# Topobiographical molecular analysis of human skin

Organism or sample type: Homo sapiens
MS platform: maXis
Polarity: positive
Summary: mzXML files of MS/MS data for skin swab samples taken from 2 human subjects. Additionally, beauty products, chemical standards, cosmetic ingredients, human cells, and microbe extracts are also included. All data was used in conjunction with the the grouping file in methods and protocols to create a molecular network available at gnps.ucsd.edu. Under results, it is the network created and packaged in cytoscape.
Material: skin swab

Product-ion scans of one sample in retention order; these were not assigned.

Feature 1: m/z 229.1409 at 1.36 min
183.1121 / 999;
118.0869 / 278;
105.0316 / 250;
184.1128 / 195;
149.0588 / 170;
155.1176 / 131;
119.0872 / 75;
113.0964 / 72;
135.0774 / 67;
183.0173 / 67;
138.0900 / 64;
163.1019 / 64;
182.9818 / 64;
113.0224 / 61;
116.0695 / 61;
145.0676 / 61;
213.1831 / 61;
217.0646 / 61;
110.0512 / 58;
113.9629 / 58;
135.1190 / 58;
163.0790 / 58;
111.0086 / 56;
142.0966 / 56;
149.1358 / 56;
175.1471 / 56;
177.0918 / 56;
115.0907 / 53;
161.1373 / 53;
185.9854 / 53;
209.0030 / 53;
211.1059 / 47

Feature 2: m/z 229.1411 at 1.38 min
183.1128 / 999;
118.0866 / 478;
155.1183 / 145;
184.1166 / 118;
119.0898 / 98;
149.0607 / 98;
138.0895 / 44;
127.0521 / 35;
92.9779 / 33;
137.0581 / 33;
95.0499 / 29;
129.0658 / 28;
227.0941 / 28;
163.9383 / 26;
194.1176 / 26;
81.0175 / 25;
105.0331 / 25;
117.0034 / 25;
169.1212 / 25;
197.0122 / 25;
218.0793 / 25;
95.0853 / 24;
116.0727 / 24;
125.0964 / 24;
149.1382 / 24;
154.8668 / 24;
166.0915 / 24;
182.1628 / 24;
217.0704 / 24

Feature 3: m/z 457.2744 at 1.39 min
229.1174 / 999;
183.1145 / 192;
230.1211 / 151;
211.1111 / 100;
455.3071 / 87;
455.1945 / 82;
212.1131 / 74;
270.0215 / 66;
367.1176 / 64;
233.0808 / 61;
118.0835 / 59;
332.0421 / 59;
116.9991 / 56;
149.0678 / 56;
154.0193 / 56;
179.1749 / 56;
181.0535 / 56;
194.9746 / 56;
138.0865 / 54;
299.1331 / 54;
395.1771 / 54;
78.0756 / 51;
116.0675 / 51;
241.0892 / 51;
339.1338 / 51;
195.1134 / 49;
227.0759 / 49;
232.1495 / 49;
297.9924 / 49;
394.1237 / 49;
437.1957 / 43;
315.0388 / 38

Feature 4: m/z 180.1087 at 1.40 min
171.0844 / 999;
143.1064 / 949;
127.0073 / 355;
162.0826 / 314;
125.0980 / 297;
141.9587 / 281;
165.0911 / 248;
125.0630 / 239;
149.0848 / 215;
157.9753 / 206;
163.0841 / 206;
178.1013 / 206;
107.0858 / 198;
150.0136 / 198;
168.0908 / 198;
118.0445 / 190;
100.0340 / 182;
112.9337 / 182;
178.0801 / 182;
137.0325 / 173;
137.9931 / 173;
143.1327 / 173;
163.8951 / 173;
123.0147 / 165;
127.0723 / 165;
139.9597 / 165;
144.1092 / 165;
156.0643 / 165;
119.0450 / 157;
160.0664 / 157

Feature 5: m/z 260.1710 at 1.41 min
180.0894 / 999;
199.0622 / 330;
245.0735 / 283;
132.0989 / 266;
171.0876 / 244;
144.0628 / 193;
258.2495 / 184;
143.1046 / 154;
243.0319 / 150;
182.0869 / 133;
159.0617 / 120;
162.0801 / 116;
242.0201 / 116;
178.9993 / 107;
118.0510 / 103;
124.0578 / 103;
241.1510 / 103;
200.0624 / 99;
217.0753 / 99;
129.0162 / 94;
181.0919 / 94;
220.0511 / 94;
227.1688 / 94;
240.0253 / 94;
107.0865 / 90;
159.0266 / 90;
173.0823 / 90;
199.1152 / 90;
123.0809 / 86;
181.0508 / 86;
182.9930 / 86;
209.0748 / 86;
214.0869 / 86;
222.0228 / 86;
243.0661 / 86;
109.0356 / 81

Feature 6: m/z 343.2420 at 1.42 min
183.0999 / 999;
163.0752 / 342;
184.1023 / 155;
105.0336 / 85;
164.0766 / 53;
203.0810 / 24

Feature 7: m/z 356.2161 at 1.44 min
183.0963 / 999;
143.1009 / 426;
310.1737 / 390;
353.7251 / 353;
260.1450 / 329;
273.1113 / 317;
156.0816 / 305;
267.1247 / 305;
327.1364 / 292;
93.0469 / 280;
313.1874 / 280;
125.0919 / 268;
164.1165 / 268;
303.0869 / 268;
136.0682 / 256;
185.1131 / 256;
281.1166 / 256;
293.0635 / 256;
332.9956 / 256;
354.1441 / 256;
196.0143 / 244;
320.0617 / 244;
179.0817 / 232;
185.0077 / 232;
189.1221 / 232;
191.1317 / 232;
205.0349 / 232;
298.0801 / 232;
340.0277 / 232;
245.0619 / 207;
341.1614 / 207;
163.0754 / 195;
311.1672 / 183

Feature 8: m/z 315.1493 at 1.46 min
149.0592 / 999;
105.0337 / 377;
150.0611 / 124;
157.0792 / 82;
215.9059 / 62;
146.0342 / 60;
247.1374 / 58;
105.0510 / 55;
239.1357 / 53;
300.6789 / 53;
183.1327 / 51;
267.0628 / 51;
106.0499 / 49;
113.1111 / 49;
253.0899 / 49;
148.1248 / 47;
181.0855 / 47;
183.1015 / 47;
249.0070 / 47;
267.1798 / 44;
129.1042 / 42;
149.1041 / 42

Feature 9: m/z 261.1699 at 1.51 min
132.1023 / 999;
244.1180 / 596;
245.0917 / 297;
198.1121 / 291;
130.0505 / 201;
144.0787 / 152;
117.0560 / 136;
170.0596 / 120;
133.1052 / 117;
125.0932 / 103;
245.1145 / 101;
243.1314 / 90;
244.1614 / 82;
102.0573 / 79;
122.0945 / 79;
150.0671 / 71;
130.8337 / 68;
155.9649 / 68;
183.9814 / 68;
199.1180 / 68;
241.0768 / 68;
167.0820 / 65;
203.0836 / 65;
158.9012 / 63;
197.1217 / 63;
210.1369 / 63;
211.0025 / 63;
99.0460 / 60;
143.1030 / 60;
178.0720 / 60;
195.0301 / 60;
126.9534 / 57;
128.0626 / 57;
163.0789 / 57;
259.1050 / 57;
179.0684 / 54

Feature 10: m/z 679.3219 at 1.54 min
365.1346 / 999;
337.1047 / 556;
366.1390 / 273;
338.1088 / 183;
339.1052 / 87;
367.1328 / 79;
346.0526 / 59;
368.1812 / 55;
111.0777 / 52;
214.9809 / 52;
255.0836 / 52;
377.8738 / 52;
585.0685 / 52;
677.3186 / 52;
202.1044 / 50;
269.0389 / 50;
439.0651 / 50;
544.5176 / 50;
305.0980 / 48;
226.9620 / 46;
269.1661 / 46;
206.0926 / 44;
332.1472 / 44;
273.0325 / 41;
512.0602 / 41;
555.1475 / 41

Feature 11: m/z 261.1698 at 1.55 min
132.1022 / 999;
244.1167 / 392;
198.1137 / 244;
130.0505 / 174;
141.0887 / 124;
169.0821 / 117;
245.0953 / 94;
245.1163 / 91;
199.1146 / 83;
143.1033 / 59;
243.1342 / 59;
102.0566 / 55;
198.0042 / 52;
157.0419 / 50;
131.0545 / 46;
148.0668 / 46;
190.9999 / 46;
144.9537 / 44;
207.1357 / 44;
216.9649 / 44;
125.0940 / 43;
142.0966 / 43;
175.0733 / 43;
246.1196 / 43;
132.0648 / 41;
139.0086 / 41;
243.0316 / 41;
249.0605 / 41;
187.1041 / 39;
225.0639 / 39;
225.0907 / 39;
111.0148 / 37;
134.1085 / 37;
144.1876 / 37;
145.0244 / 37;
151.0406 / 37

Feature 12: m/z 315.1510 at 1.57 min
149.0591 / 999;
105.0340 / 373;
150.0644 / 168;
106.0361 / 128;
269.1041 / 63;
160.0537 / 57;
181.9401 / 57;
179.0045 / 54;
297.1348 / 50;
311.9043 / 50;
118.0444 / 48;
194.0428 / 48;
93.0680 / 46;
148.0184 / 46;
173.1302 / 46;
295.0512 / 46;
160.9893 / 44;
259.0845 / 44;
297.0423 / 44;
142.0942 / 42;
227.0428 / 42;
235.0882 / 42;
163.0763 / 40;
296.0972 / 40

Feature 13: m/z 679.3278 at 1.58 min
365.1353 / 999;
337.1035 / 432;
338.1086 / 144;
366.1406 / 129;
336.9084 / 51;
364.8086 / 49;
238.1344 / 45;
326.1374 / 45;
341.1579 / 45;
568.0911 / 45;
250.2700 / 42;
485.2358 / 42;
595.0031 / 42;
336.0940 / 40;
201.0937 / 38;
233.0784 / 38;
335.1469 / 38;
418.0779 / 38;
459.5637 / 38;
502.0533 / 36;
367.1325 / 30

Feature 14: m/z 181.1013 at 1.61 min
97.9680 / 999;
125.0595 / 908;
159.9740 / 666;
165.0917 / 515;
121.0270 / 454;
141.9620 / 454;
159.0517 / 424;
95.0905 / 394;
105.0348 / 394;
146.0368 / 394;
98.0631 / 363;
147.9581 / 363;
93.0278 / 348;
140.0562 / 348;
144.1089 / 348;
113.9695 / 333;
123.0459 / 333;
148.0911 / 318;
161.0086 / 318;
164.9455 / 318;
161.0579 / 303;
163.0232 / 303;
95.9695 / 288;
117.0679 / 288;
133.0653 / 288;
135.0832 / 288;
138.0282 / 288;
142.9607 / 288;
170.0379 / 288;
179.0686 / 288

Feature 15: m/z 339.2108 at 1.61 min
337.1047 / 999;
181.0830 / 742;
183.0995 / 103;
105.0348 / 70;
182.0907 / 68;
208.0899 / 58;
149.1601 / 54;
135.0659 / 52;
221.0581 / 49;
279.9989 / 49;
183.0738 / 45;
321.1128 / 45;
225.1117 / 43;
129.0252 / 41;
121.0379 / 39;
153.1520 / 39;
328.6849 / 39;
202.0169 / 37;
235.0762 / 37;
243.1312 / 37;
245.0790 / 37;
303.1564 / 37;
163.0795 / 29

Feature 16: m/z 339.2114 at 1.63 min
337.1051 / 999;
181.0838 / 312;
182.0850 / 118;
321.1023 / 101;
163.0762 / 85;
183.0976 / 73;
149.0663 / 61;
182.1091 / 57;
129.1065 / 53;
119.0880 / 51;
255.1027 / 49;
265.0652 / 49;
282.2124 / 49;
150.9795 / 47;
128.0446 / 43;
157.1217 / 43;
170.0637 / 43;
247.1658 / 43;
262.1340 / 43;
336.9331 / 43;
111.0420 / 41;
184.0974 / 41;
208.0898 / 41;
337.1976 / 41;
215.0625 / 39;
299.1846 / 39;
314.0502 / 39;
326.3422 / 39

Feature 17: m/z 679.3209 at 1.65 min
365.1347 / 999;
337.1055 / 449;
366.1375 / 173;
338.1058 / 165;
298.9336 / 74;
248.9884 / 69;
336.9915 / 69;
361.0209 / 66;
596.1970 / 66;
676.3129 / 66;
181.0535 / 63;
367.1519 / 63;
179.1110 / 61;
226.1629 / 61;
372.0255 / 61;
424.2354 / 58;
239.0128 / 55;
348.8953 / 55;
414.0872 / 55;
432.7179 / 55;
479.3063 / 55;
486.0738 / 55;
503.0876 / 55;
513.1226 / 55;
529.6160 / 55;
662.1832 / 55;
262.9877 / 52;
287.0798 / 52;
404.0577 / 52;
426.1624 / 52;
460.6771 / 52

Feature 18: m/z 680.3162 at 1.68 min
365.1378 / 999;
337.1040 / 802;
366.1407 / 367;
338.1078 / 145;
367.1384 / 98;
575.1982 / 77;
112.0900 / 65;
177.0573 / 65;
364.9605 / 61;
203.1006 / 56;
239.0527 / 56;
245.9636 / 54;
547.2350 / 54;
315.0975 / 51;
442.9901 / 51;
479.3018 / 51;
207.0785 / 49;
347.0592 / 49;
160.9908 / 47;
365.1923 / 47;
375.9128 / 47;
423.2284 / 47;
483.2844 / 47;
537.1145 / 47;
677.2697 / 47;
185.0509 / 44;
265.1136 / 44;
295.0307 / 44;
323.3569 / 44;
385.1555 / 44;
522.6335 / 44;
525.3142 / 44;
526.0983 / 44;
339.1188 / 35

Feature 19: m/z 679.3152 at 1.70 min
365.1351 / 999;
337.1044 / 643;
366.1395 / 420;
338.1081 / 208;
367.1424 / 89;
145.0460 / 67;
268.0647 / 67;
385.1088 / 67;
390.1037 / 64;
585.8768 / 64;
107.0515 / 62;
662.9714 / 59;
191.0136 / 57;
363.2192 / 57;
511.0933 / 57;
474.1662 / 54;
604.1221 / 54;
211.0661 / 52;
250.0657 / 49;
291.1605 / 49;
295.1333 / 49;
409.0088 / 49;
527.5497 / 49;
568.9589 / 49;
369.1739 / 47;
442.1703 / 47;
444.1837 / 47;
406.1594 / 45;
339.1107 / 35

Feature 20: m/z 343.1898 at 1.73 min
163.0751 / 999;
105.0325 / 441;
164.0796 / 112;
173.0802 / 106;
199.0997 / 88;
273.1147 / 72;
341.1470 / 69;
299.0677 / 66;
233.1503 / 64;
156.0692 / 61;
255.0297 / 61;
219.0964 / 58;
247.0470 / 58;
106.0354 / 56;
293.0363 / 56;
331.1985 / 56;
183.0979 / 53;
267.1345 / 53;
283.1732 / 53;
185.0780 / 50;
205.9870 / 50

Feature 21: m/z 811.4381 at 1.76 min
110.0695 / 999;
239.1158 / 454;
219.0875 / 296;
298.1382 / 250;
122.0682 / 243;
161.0892 / 223;
518.2200 / 217;
155.1165 / 177;
369.0477 / 177;
102.0585 / 164;
130.0503 / 164;
195.1028 / 164;
239.0005 / 164;
254.1096 / 164;
166.0965 / 158;
168.8187 / 158;
265.1363 / 158;
300.0243 / 158;
394.6566 / 158;
126.0566 / 151;
150.0659 / 151;
194.0923 / 151;
221.1125 / 151;
135.0403 / 145;
138.0912 / 145;
335.1695 / 145;
343.0703 / 145;
345.0471 / 145;
211.1181 / 138;
218.1101 / 138;
222.0819 / 138;
258.1131 / 138;
267.1053 / 138;
290.1230 / 138;
371.1017 / 138;
385.1438 / 138

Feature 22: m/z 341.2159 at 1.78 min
163.0755 / 999;
105.0321 / 410;
156.0755 / 296;
110.0705 / 151;
339.1096 / 95;
150.9819 / 92;
111.0714 / 73;
106.0340 / 70;
138.0655 / 64;
112.0921 / 61;
204.0936 / 61;
262.0824 / 61;
297.1315 / 61;
339.2090 / 61;
325.0611 / 59;
138.0304 / 56;
205.1944 / 56;
209.0574 / 56;
223.1410 / 56;
157.1017 / 53;
183.0980 / 53;
270.1718 / 53;
305.0563 / 53;
323.1753 / 45

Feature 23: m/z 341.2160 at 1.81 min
163.0750 / 999;
105.0327 / 422;
339.1046 / 130;
249.1673 / 109;
156.0775 / 98;
316.1326 / 98;
191.0137 / 95;
93.0738 / 84;
211.1050 / 84;
220.0363 / 81;
183.1087 / 77;
242.1463 / 77;
106.0353 / 74;
112.0753 / 74;
139.9197 / 74;
191.1868 / 74;
197.1211 / 70;
110.0722 / 67;
124.9963 / 67;
191.9849 / 67;
293.1794 / 67;
339.1815 / 67;
319.0627 / 63;
323.1700 / 63;
285.1192 / 46

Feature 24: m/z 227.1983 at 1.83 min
209.1633 / 999;
225.1081 / 905;
100.1123 / 855;
140.0467 / 420;
105.0319 / 391;
207.0943 / 326;
101.1166 / 304;
149.0632 / 304;
210.1691 / 290;
141.9591 / 224;
127.1131 / 210;
111.0692 / 195;
149.0895 / 188;
105.9323 / 174;
142.9701 / 174;
163.0738 / 174;
181.0989 / 174;
222.9954 / 174;
193.0829 / 167;
223.1499 / 167;
121.1013 / 159;
218.8580 / 159;
120.0794 / 152;
124.0488 / 152;
167.0383 / 152;
181.9561 / 152;
195.1022 / 152;
211.1657 / 152;
104.0629 / 145;
117.1400 / 145;
143.9322 / 145;
151.0674 / 145;
164.9428 / 145;
182.9552 / 145;
106.9836 / 138;
170.1336 / 138

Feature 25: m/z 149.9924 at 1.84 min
105.0332 / 999;
139.0508 / 268;
111.0315 / 232;
121.0991 / 214;
123.0742 / 214;
130.0571 / 214;
117.0417 / 205;
115.0053 / 196;
107.0474 / 187;
117.0657 / 187;
138.0514 / 187;
106.0384 / 178;
121.0619 / 178;
132.0076 / 170;
137.0557 / 170;
141.0296 / 170

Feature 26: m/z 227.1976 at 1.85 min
100.1124 / 999;
149.0591 / 938;
225.1079 / 825;
209.1644 / 624;
105.0356 / 275;
186.1207 / 248;
121.0640 / 194;
123.0807 / 168;
132.0738 / 168;
165.0474 / 168;
198.1243 / 168;
209.1119 / 168;
117.9839 / 161;
121.1047 / 161;
146.9607 / 161;
184.1242 / 161;
184.9642 / 161;
197.0083 / 161;
198.1719 / 161;
213.1015 / 161;
95.0852 / 154;
119.0887 / 154;
129.9391 / 154;
163.9399 / 154;
107.0391 / 147;
117.1366 / 147;
147.0691 / 147;
150.0613 / 147;
157.9826 / 147;
166.9534 / 147;
145.9260 / 141;
153.1247 / 141;
158.9211 / 141;
175.0021 / 141;
186.9570 / 141;
225.0667 / 141

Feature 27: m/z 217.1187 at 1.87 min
144.0801 / 999;
145.0832 / 205;
143.0703 / 128;
130.0648 / 103;
173.1063 / 74;
179.0036 / 64;
117.0581 / 63;
183.1014 / 58;
171.0914 / 56;
141.0886 / 51;
127.0523 / 48;
118.0715 / 45;
175.0258 / 45;
95.0910 / 43;
137.0929 / 43;
113.9607 / 42;
205.0509 / 42;
154.9929 / 40;
155.0594 / 40;
181.0811 / 40;
135.0773 / 38;
191.0107 / 38;
197.0399 / 38;
109.0999 / 37;
115.0553 / 37;
132.0738 / 37;
145.0591 / 37;
145.1100 / 37;
148.0595 / 37;
163.0077 / 37;
189.1029 / 37;
197.0818 / 37;
123.0811 / 35;
127.0744 / 35;
117.0719 / 34;
160.9890 / 34

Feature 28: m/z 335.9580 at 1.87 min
129.1035 / 999;
334.0909 / 999;
253.0962 / 948;
329.6765 / 871;
204.0651 / 768;
326.9097 / 743;
284.0623 / 692;
331.6783 / 692;
154.0512 / 666;
271.0547 / 666;
319.7841 / 666;
327.7083 / 666;
331.9295 / 666;
150.0596 / 640;
178.9991 / 640;
219.1610 / 640;
247.1124 / 640;
297.9201 / 640;
332.1650 / 640;
122.9550 / 615;
134.0482 / 615;
149.0619 / 615;
171.0726 / 615;
217.0732 / 615;
277.1016 / 615;
201.0090 / 589;
270.1389 / 589;
306.1606 / 589;
330.1388 / 589

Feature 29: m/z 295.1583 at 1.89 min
120.0803 / 999;
166.0866 / 890;
136.0747 / 342;
232.0950 / 312;
278.0997 / 280;
167.0911 / 223;
121.0857 / 164;
103.0541 / 150;
130.0494 / 141;
257.2527 / 125;
279.1054 / 100;
149.0595 / 75;
186.0892 / 75;
107.0488 / 62;
131.0508 / 61;
101.0407 / 57;
129.0636 / 57;
277.1679 / 48;
128.0783 / 46;
102.0465 / 45;
137.0776 / 45;
272.1776 / 45;
105.9435 / 43;
215.1062 / 43;
229.1660 / 43;
272.1002 / 43;
293.1731 / 43;
91.0532 / 41;
239.2319 / 41;
112.9928 / 39;
119.0446 / 39;
168.0859 / 39;
215.0654 / 39;
259.1294 / 39;
112.0753 / 37;
136.0543 / 37

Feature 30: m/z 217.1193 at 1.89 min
144.0811 / 999;
145.0846 / 316;
105.0317 / 165;
151.1139 / 91;
130.0651 / 84;
145.0627 / 84;
146.0884 / 84;
119.0685 / 81;
210.0879 / 77;
172.1131 / 74;
174.0566 / 74;
189.0788 / 74;
215.0806 / 74;
115.0501 / 71;
117.0561 / 71;
125.0986 / 71;
132.0807 / 71;
155.0524 / 71;
143.0713 / 67;
181.0866 / 67;
125.0363 / 64;
139.0391 / 64;
141.0934 / 64;
167.0666 / 64;
171.0920 / 64;
182.1252 / 64;
188.0654 / 64;
128.0506 / 54

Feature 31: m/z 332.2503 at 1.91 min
149.0596 / 999;
105.0324 / 278;
199.1812 / 273;
150.0619 / 116;
227.1769 / 83;
273.1080 / 76;
279.2008 / 71;
148.8129 / 69;
176.1299 / 62;
261.1534 / 62;
330.1679 / 62;
228.0957 / 57;
110.0365 / 55;
129.1020 / 55;
129.0206 / 52;
155.0326 / 52;
183.9814 / 52;
202.1072 / 50;
209.1178 / 50;
119.0858 / 47;
132.0419 / 47;
157.0918 / 47;
283.1015 / 47;
132.9757 / 45;
144.0826 / 45;
177.0784 / 45;
249.8676 / 45;
314.2133 / 38

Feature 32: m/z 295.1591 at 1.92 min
166.0854 / 999;
120.0809 / 476;
278.1001 / 348;
232.0957 / 192;
186.0911 / 144;
149.0649 / 119;
121.0848 / 103;
277.1124 / 96;
167.0866 / 92;
207.0584 / 85;
130.0492 / 67;
257.2440 / 62;
293.1996 / 60;
239.2342 / 59;
272.1165 / 50;
95.0855 / 48;
131.0526 / 48;
233.0976 / 48;
114.0541 / 46;
132.0533 / 46;
275.1028 / 46;
102.0577 / 44;
152.0711 / 44;
252.9129 / 44;
255.1312 / 44;
181.0829 / 43;
183.0629 / 43;
192.1088 / 43;
199.1140 / 43;
229.1088 / 43;
235.0913 / 43;
76.8925 / 41;
93.0683 / 41;
199.1417 / 41;
103.0734 / 39;
107.0467 / 39

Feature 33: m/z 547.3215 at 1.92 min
337.1025 / 999;
156.0748 / 473;
251.0948 / 320;
244.0910 / 297;
545.2927 / 267;
391.1667 / 244;
365.1310 / 229;
383.1679 / 229;
544.5592 / 229;
432.2051 / 221;
545.5804 / 221;
114.0775 / 214;
386.1199 / 214;
203.0751 / 206;
257.1073 / 206;
413.8241 / 206;
538.5093 / 206;
219.0522 / 198;
264.1594 / 198;
520.2271 / 198;
231.1251 / 191;
356.1075 / 191;
542.7465 / 191;
545.7692 / 191;
110.0730 / 183;
216.1368 / 183;
254.1603 / 183;
339.8737 / 183;
413.1004 / 183;
505.2841 / 183;
516.0723 / 183;
541.9315 / 183;
545.7151 / 183;
113.0728 / 175;
120.0795 / 175;
129.1019 / 175

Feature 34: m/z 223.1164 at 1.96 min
205.0861 / 999;
141.9580 / 883;
207.0988 / 860;
212.0784 / 674;
130.0458 / 650;
186.1589 / 628;
188.0355 / 604;
184.0732 / 581;
123.0809 / 557;
170.1312 / 535;
209.0777 / 535;
83.0416 / 511;
114.0988 / 511;
139.0204 / 511;
175.1010 / 511;
119.0707 / 488;
120.0882 / 488;
124.0733 / 488;
140.0844 / 488;
155.1119 / 488;
155.9749 / 488;
171.1233 / 488;
217.0646 / 488;
92.0504 / 465;
139.0556 / 465;
149.1164 / 465;
159.9708 / 465;
183.0791 / 465;
203.0385 / 465;
98.9748 / 442;
135.0786 / 442;
148.0717 / 442;
151.0797 / 442;
216.8449 / 442

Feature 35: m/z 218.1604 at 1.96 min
183.1023 / 999;
137.0981 / 174;
174.1019 / 174;
184.1024 / 130;
155.1029 / 127;
99.0421 / 115;
123.0831 / 115;
117.0615 / 85;
109.1021 / 80;
142.0658 / 77;
95.0843 / 74;
127.0746 / 74;
128.0761 / 74;
156.1140 / 71;
187.9865 / 71;
119.0859 / 68;
151.9927 / 68;
168.9351 / 68;
196.0979 / 68;
141.0908 / 65;
165.0925 / 65;
197.1043 / 65;
201.0262 / 65;
133.9774 / 62;
162.1029 / 62;
167.1078 / 62;
170.0586 / 62;
196.1536 / 62;
199.1165 / 62;
126.9759 / 59;
128.9620 / 59;
146.0704 / 56;
163.8035 / 56;
170.8269 / 56;
181.0898 / 47;
185.1295 / 47

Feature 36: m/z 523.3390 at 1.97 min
129.1020 / 999;
226.1547 / 405;
337.1090 / 283;
389.8172 / 283;
227.1642 / 273;
304.1299 / 273;
115.0898 / 264;
116.0697 / 264;
181.0803 / 264;
304.0952 / 254;
469.7216 / 254;
365.1315 / 245;
119.0533 / 236;
179.0951 / 236;
309.0877 / 236;
155.1218 / 226;
173.1267 / 226;
181.1311 / 226;
258.1127 / 226;
422.7380 / 226;
458.5374 / 226;
485.3783 / 226;
509.7323 / 226;
165.0987 / 217;
171.0765 / 217;
243.0599 / 217;
363.1019 / 217;
149.0619 / 207;
323.1152 / 207;
517.2205 / 207;
110.0553 / 198;
129.9755 / 198;
177.0732 / 198;
264.9649 / 198;
349.2706 / 198;
424.2601 / 198

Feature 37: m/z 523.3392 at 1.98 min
365.1359 / 999;
129.1000 / 941;
226.1534 / 823;
435.1295 / 784;
303.0808 / 607;
337.1078 / 607;
376.1945 / 568;
504.2883 / 549;
155.0822 / 529;
318.1688 / 529;
508.5750 / 509;
432.7058 / 490;
142.9821 / 470;
293.1386 / 470;
424.1743 / 470;
465.0363 / 470;
498.4922 / 470;
144.9623 / 451;
185.1322 / 451;
236.1414 / 451;
243.0568 / 451;
251.1675 / 451;
266.9949 / 451;
267.1801 / 451;
319.1839 / 451;
321.0979 / 451;
331.0828 / 451;
207.0652 / 431;
261.1033 / 431;
297.1571 / 431;
385.1402 / 431;
431.4906 / 431;
490.2686 / 431;
502.6911 / 431;
503.2384 / 431;
509.9165 / 431

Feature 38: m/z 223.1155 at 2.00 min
205.0850 / 999;
141.9639 / 780;
140.0232 / 731;
107.0495 / 707;
207.1025 / 658;
105.0317 / 585;
123.0390 / 560;
209.0087 / 560;
187.1178 / 536;
151.1482 / 512;
159.9708 / 463;
169.0488 / 463;
177.0071 / 463;
187.0716 / 463

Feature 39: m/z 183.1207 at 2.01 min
125.0594 / 999;
165.0908 / 963;
137.0959 / 620;
123.0812 / 461;
141.0907 / 366;
155.1074 / 285;
181.0871 / 267;
119.0847 / 244;
109.1018 / 235;
96.0874 / 208;
97.0642 / 199;
109.0641 / 194;
99.0445 / 176;
166.0955 / 176;
147.0774 / 167;
138.0973 / 158;
126.0632 / 154;
124.0423 / 131;
130.0670 / 131;
156.1314 / 127;
98.0670 / 118;
105.0674 / 118;
154.0958 / 118;
156.1129 / 118;
97.9700 / 113;
139.9828 / 109;
108.0578 / 104;
116.9453 / 104;
116.9797 / 104;
91.0544 / 99;
101.0611 / 99;
124.8941 / 99;
126.9938 / 99;
153.1052 / 99;
125.0252 / 95;
170.0612 / 95

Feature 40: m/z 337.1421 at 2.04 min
136.0728 / 999;
253.0930 / 999;
120.0817 / 864;
163.0739 / 729;
107.0536 / 702;
151.0504 / 702;
295.0890 / 702;
147.0513 / 621;
185.0781 / 621;
245.1506 / 621;
171.1030 / 594;
244.0560 / 594;
287.1204 / 594;
317.6689 / 594;
261.2495 / 567;
294.8124 / 567;
302.1359 / 567;
312.0662 / 567;
321.1406 / 567;
159.0918 / 540;
218.0794 / 540;
241.1356 / 540;
291.1301 / 540;
183.1060 / 513;
192.1365 / 513;
335.2218 / 513
